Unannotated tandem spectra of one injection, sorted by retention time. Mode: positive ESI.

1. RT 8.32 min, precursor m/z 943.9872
(175.122, 78)  (187.112, 125)  (279.178, 71)  (364.991, 67)  (413.274, 129)
(414.694, 99)  (533.399, 64)  (602.812, 130)  (603.702, 89)  (610.601, 62)
(767.992, 79)  (846.576, 101)  (885.348, 113)  (901.701, 104)  (917.693, 101)
(939.379, 84)  (941.087, 104)  (943.994, 999)

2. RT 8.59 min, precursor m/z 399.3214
(95.086, 379)  (115.109, 352)  (129.055, 222)  (131.106, 999)  (138.094, 402)
(145.121, 662)  (149.118, 310)  (164.073, 379)  (164.133, 260)  (201.146, 310)
(217.176, 574)  (219.183, 249)  (221.174, 318)  (258.185, 409)  (275.223, 371)
(293.230, 364)  (338.245, 432)  (399.323, 428)

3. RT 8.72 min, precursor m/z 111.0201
(97.011, 999)  (109.017, 874)

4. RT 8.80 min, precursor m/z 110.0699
(109.078, 999)  (109.404, 44)  (110.072, 814)

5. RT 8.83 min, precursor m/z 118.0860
(99.081, 156)  (118.086, 999)

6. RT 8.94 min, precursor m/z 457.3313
(107.964, 126)  (116.973, 100)  (129.096, 194)  (162.024, 109)  (173.040, 160)
(221.218, 56)  (227.090, 182)  (242.838, 43)  (243.233, 38)  (244.277, 60)
(268.299, 215)  (326.316, 128)  (403.229, 149)  (407.003, 139)  (441.322, 119)
(454.417, 111)  (455.319, 109)  (457.331, 999)

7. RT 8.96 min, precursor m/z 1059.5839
(891.673, 999)  (892.672, 556)  (893.680, 244)  (894.676, 73)

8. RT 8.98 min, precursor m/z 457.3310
(167.037, 52)  (189.166, 51)  (286.913, 48)  (290.899, 62)  (305.166, 42)
(305.905, 27)  (327.212, 75)  (361.282, 46)  (388.281, 43)  (401.278, 42)
(440.313, 43)  (453.465, 25)  (455.326, 35)  (457.330, 999)

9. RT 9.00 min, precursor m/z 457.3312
(82.942, 101)  (190.899, 98)  (235.196, 101)  (344.804, 102)  (384.283, 70)
(387.271, 76)  (401.281, 98)  (438.312, 77)  (439.753, 46)  (452.205, 25)
(453.462, 27)  (454.818, 119)  (455.333, 125)  (455.350, 130)  (457.335, 999)

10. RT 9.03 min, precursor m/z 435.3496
(77.054, 283)  (96.088, 287)  (109.103, 270)  (131.104, 243)  (131.150, 300)
(145.127, 317)  (147.097, 233)  (172.141, 297)  (201.171, 253)  (203.166, 584)
(217.184, 277)  (275.218, 277)  (307.242, 999)  (319.193, 331)  (327.905, 250)
(347.278, 395)  (365.279, 263)  (393.275, 317)

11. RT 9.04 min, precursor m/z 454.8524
(81.033, 684)  (109.100, 418)  (145.121, 565)  (164.132, 119)  (174.996, 185)
(188.901, 386)  (202.114, 521)  (292.856, 423)  (313.218, 271)  (369.251, 364)
(383.284, 516)  (385.289, 315)  (401.228, 201)  (401.289, 999)  (427.433, 364)
(427.785, 348)  (437.278, 380)  (441.318, 451)

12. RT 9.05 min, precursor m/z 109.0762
(107.964, 171)  (109.077, 999)

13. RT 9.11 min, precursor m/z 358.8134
(162.903, 96)  (184.886, 172)  (190.905, 999)  (206.916, 118)  (357.185, 123)
(357.224, 177)

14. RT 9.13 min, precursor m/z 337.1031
(132.987, 118)  (159.098, 102)  (161.188, 49)  (184.887, 89)  (194.083, 100)
(271.094, 106)  (291.185, 103)  (335.185, 115)  (337.105, 999)

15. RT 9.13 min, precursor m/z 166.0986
(125.083, 189)  (166.099, 999)

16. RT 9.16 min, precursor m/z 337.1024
(101.061, 163)  (117.107, 123)  (228.243, 159)  (268.954, 61)  (319.275, 52)
(335.191, 100)  (335.222, 82)  (337.103, 999)

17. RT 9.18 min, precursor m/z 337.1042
(198.101, 131)  (299.170, 124)  (319.275, 146)  (335.167, 92)  (337.107, 999)

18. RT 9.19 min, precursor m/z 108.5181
(100.509, 999)

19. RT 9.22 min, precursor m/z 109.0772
(109.075, 999)  (109.336, 24)  (109.520, 192)

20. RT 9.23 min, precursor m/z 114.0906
(114.066, 125)  (114.091, 999)  (114.187, 41)  (114.354, 39)

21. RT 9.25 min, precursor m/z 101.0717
(100.782, 134)  (101.070, 999)  (101.114, 161)

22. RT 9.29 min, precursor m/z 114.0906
(114.061, 125)  (114.091, 999)

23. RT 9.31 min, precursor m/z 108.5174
(107.967, 999)

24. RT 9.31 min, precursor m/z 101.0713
(101.071, 999)

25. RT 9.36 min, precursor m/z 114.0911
(114.065, 156)  (114.092, 999)

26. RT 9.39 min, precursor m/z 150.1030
(124.088, 212)  (150.102, 999)

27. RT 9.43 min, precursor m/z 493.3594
(95.044, 52)  (106.039, 60)  (145.123, 52)  (163.132, 55)  (163.193, 57)
(265.270, 36)  (329.226, 51)  (358.809, 39)  (361.287, 35)  (384.283, 62)
(401.286, 40)  (447.127, 41)  (450.860, 50)  (455.332, 68)  (455.830, 46)
(456.287, 46)  (479.059, 37)  (493.359, 999)

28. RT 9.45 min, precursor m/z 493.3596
(145.123, 58)  (146.125, 57)  (158.975, 54)  (193.126, 58)  (243.097, 51)
(249.070, 54)  (265.252, 56)  (266.079, 47)  (324.112, 57)  (327.253, 64)
(330.247, 51)  (343.181, 55)  (369.278, 51)  (381.187, 55)  (381.264, 46)
(402.283, 66)  (463.333, 89)  (493.359, 999)

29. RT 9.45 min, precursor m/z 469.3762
(101.058, 101)  (109.101, 108)  (111.121, 96)  (117.091, 114)  (145.118, 88)
(149.122, 96)  (219.159, 87)  (244.068, 82)  (276.228, 131)  (283.110, 100)
(287.164, 160)  (288.181, 101)  (298.879, 95)  (305.085, 88)  (332.841, 142)
(427.018, 87)  (467.402, 90)  (469.376, 999)

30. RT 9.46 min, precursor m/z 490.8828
(145.127, 438)  (192.147, 627)  (255.152, 529)  (257.174, 411)  (259.016, 542)
(289.234, 718)  (295.943, 490)  (326.155, 588)  (330.268, 536)  (336.806, 418)
(363.812, 418)  (381.811, 464)  (387.264, 999)  (399.276, 457)  (401.283, 457)
(459.343, 771)  (468.757, 555)  (488.373, 438)

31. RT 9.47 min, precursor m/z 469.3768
(104.972, 145)  (115.111, 158)  (187.168, 104)  (192.002, 98)  (203.156, 124)
(217.178, 177)  (275.222, 96)  (287.172, 178)  (289.251, 118)  (299.081, 151)
(315.157, 91)  (338.284, 130)  (418.086, 163)  (418.869, 113)  (423.859, 108)
(437.356, 104)  (453.306, 175)  (469.381, 999)

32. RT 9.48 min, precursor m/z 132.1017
(86.096, 999)  (100.016, 164)  (115.964, 98)  (132.105, 590)

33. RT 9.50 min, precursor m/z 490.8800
(89.056, 601)  (116.116, 999)  (131.107, 617)  (167.105, 593)  (222.906, 926)
(286.819, 779)  (311.214, 593)  (314.202, 504)  (318.793, 560)  (327.763, 845)
(343.811, 552)  (358.809, 577)  (362.304, 520)  (383.275, 577)  (394.088, 544)
(444.806, 617)  (456.329, 601)  (473.345, 902)

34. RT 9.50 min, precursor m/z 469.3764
(87.044, 82)  (114.138, 106)  (190.903, 84)  (191.068, 84)  (198.867, 53)
(203.087, 26)  (285.154, 88)  (287.166, 62)  (287.221, 72)  (399.174, 59)
(400.787, 62)  (415.780, 106)  (429.875, 54)  (469.375, 999)

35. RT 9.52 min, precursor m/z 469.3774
(104.973, 118)  (126.070, 35)  (138.914, 102)  (279.139, 51)  (282.796, 63)
(285.834, 101)  (287.181, 101)  (304.102, 95)  (328.036, 27)  (418.045, 105)
(423.352, 89)  (425.962, 25)  (437.346, 83)  (451.422, 64)  (467.354, 59)
(469.378, 999)

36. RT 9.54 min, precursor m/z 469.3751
(80.944, 59)  (100.110, 57)  (104.970, 66)  (145.123, 95)  (153.060, 51)
(162.102, 25)  (204.050, 22)  (249.215, 76)  (284.813, 24)  (287.181, 176)
(300.083, 35)  (335.287, 39)  (337.101, 43)  (401.958, 29)  (420.337, 43)
(423.869, 31)  (448.756, 41)  (469.378, 999)

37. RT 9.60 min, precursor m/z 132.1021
(86.094, 281)  (99.863, 58)  (115.962, 227)  (117.965, 264)  (126.957, 258)
(132.100, 999)

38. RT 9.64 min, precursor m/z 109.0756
(109.075, 999)  (109.096, 270)

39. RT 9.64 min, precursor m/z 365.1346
(158.963, 190)  (196.858, 118)  (255.170, 215)  (307.149, 178)  (327.815, 72)
(363.249, 165)  (365.130, 999)

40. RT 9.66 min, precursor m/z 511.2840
(107.965, 67)  (142.938, 999)  (144.937, 150)  (160.950, 165)  (175.062, 60)
(176.061, 48)  (216.922, 42)  (282.281, 47)  (295.964, 56)  (318.904, 54)
(337.105, 43)  (347.153, 40)  (467.321, 34)  (469.375, 111)  (511.286, 170)

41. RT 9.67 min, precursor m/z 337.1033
(163.167, 30)  (183.123, 225)  (184.937, 128)  (269.120, 217)  (335.168, 67)
(335.212, 148)  (337.108, 999)

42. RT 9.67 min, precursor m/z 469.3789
(107.967, 279)  (134.020, 25)  (204.993, 92)  (244.855, 43)  (280.961, 108)
(300.979, 152)  (336.805, 47)  (423.387, 76)  (467.368, 139)  (469.377, 999)

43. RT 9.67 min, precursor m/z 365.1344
(196.865, 999)  (264.984, 725)  (363.189, 799)

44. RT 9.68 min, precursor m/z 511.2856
(134.122, 47)  (142.938, 999)  (142.971, 55)  (143.938, 58)  (160.950, 114)
(216.921, 81)  (254.249, 47)  (255.064, 77)  (268.822, 49)  (271.268, 82)
(282.162, 71)  (282.273, 77)  (310.314, 60)  (311.015, 45)  (465.792, 47)
(469.373, 62)  (509.500, 185)  (511.283, 306)

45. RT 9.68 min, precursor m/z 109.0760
(108.077, 489)  (109.077, 999)

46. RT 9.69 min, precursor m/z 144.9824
(103.960, 97)  (121.965, 986)  (123.974, 102)  (144.981, 999)

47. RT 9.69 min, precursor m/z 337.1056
(77.961, 29)  (194.188, 116)  (198.867, 123)  (237.133, 105)  (294.120, 116)
(335.183, 137)  (337.104, 999)

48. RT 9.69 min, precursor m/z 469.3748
(80.957, 224)  (82.945, 434)  (173.114, 92)  (233.909, 205)  (274.883, 143)
(282.975, 178)  (301.010, 166)  (302.010, 217)  (320.161, 53)  (344.815, 115)
(366.864, 189)  (462.794, 136)  (467.378, 108)  (467.682, 134)  (469.376, 999)

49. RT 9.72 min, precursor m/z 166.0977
(124.087, 412)  (125.079, 257)  (166.101, 999)

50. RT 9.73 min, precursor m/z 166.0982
(107.063, 187)  (124.087, 233)  (125.078, 96)  (166.101, 999)

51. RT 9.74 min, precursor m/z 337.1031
(190.899, 999)  (334.911, 329)  (335.185, 670)  (335.221, 835)

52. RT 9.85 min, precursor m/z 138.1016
(137.108, 255)  (137.881, 52)  (138.103, 999)

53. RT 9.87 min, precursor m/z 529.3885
(158.960, 116)  (160.950, 100)  (191.903, 104)  (196.876, 148)  (216.922, 68)
(226.946, 343)  (254.978, 84)  (301.900, 64)  (303.026, 63)  (308.013, 82)
(362.928, 78)  (363.953, 94)  (399.274, 91)  (401.275, 42)  (423.261, 74)
(460.978, 88)  (484.000, 52)  (529.391, 999)

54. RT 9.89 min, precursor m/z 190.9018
(164.115, 999)

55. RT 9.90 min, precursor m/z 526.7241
(190.898, 671)  (190.975, 384)  (191.042, 636)  (203.164, 999)  (208.913, 405)
(226.950, 929)  (229.948, 559)  (248.991, 405)  (276.112, 447)  (295.230, 929)
(298.869, 384)  (384.279, 678)  (401.296, 468)  (457.096, 342)  (473.345, 824)
(492.925, 538)  (502.990, 426)  (511.288, 538)

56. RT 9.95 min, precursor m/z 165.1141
(83.059, 141)  (123.087, 245)  (124.091, 410)  (125.085, 357)  (147.104, 160)
(148.090, 341)  (165.111, 999)

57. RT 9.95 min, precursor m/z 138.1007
(80.946, 19)  (138.104, 999)

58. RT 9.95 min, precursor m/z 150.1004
(93.059, 54)  (109.075, 95)  (110.086, 57)  (133.079, 93)  (133.975, 36)
(134.069, 82)  (150.103, 999)

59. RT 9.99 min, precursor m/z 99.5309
(78.999, 66)  (79.017, 428)  (80.017, 37)  (82.013, 63)  (84.946, 41)
(87.003, 75)  (88.005, 134)  (88.023, 999)  (90.008, 47)  (92.945, 31)
(94.940, 32)  (96.011, 40)  (97.009, 316)  (97.029, 774)  (98.005, 31)

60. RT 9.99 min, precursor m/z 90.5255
(79.017, 479)  (85.522, 117)  (88.024, 999)  (88.526, 232)

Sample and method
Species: Homo sapiens
Instrument: maXis
Material: facial skin swab
Method: C18 reverse phase, ESI positive, maXis
Extract: ethanol-water 1:1
Clinical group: healthy
Project: Shiseido skin samples
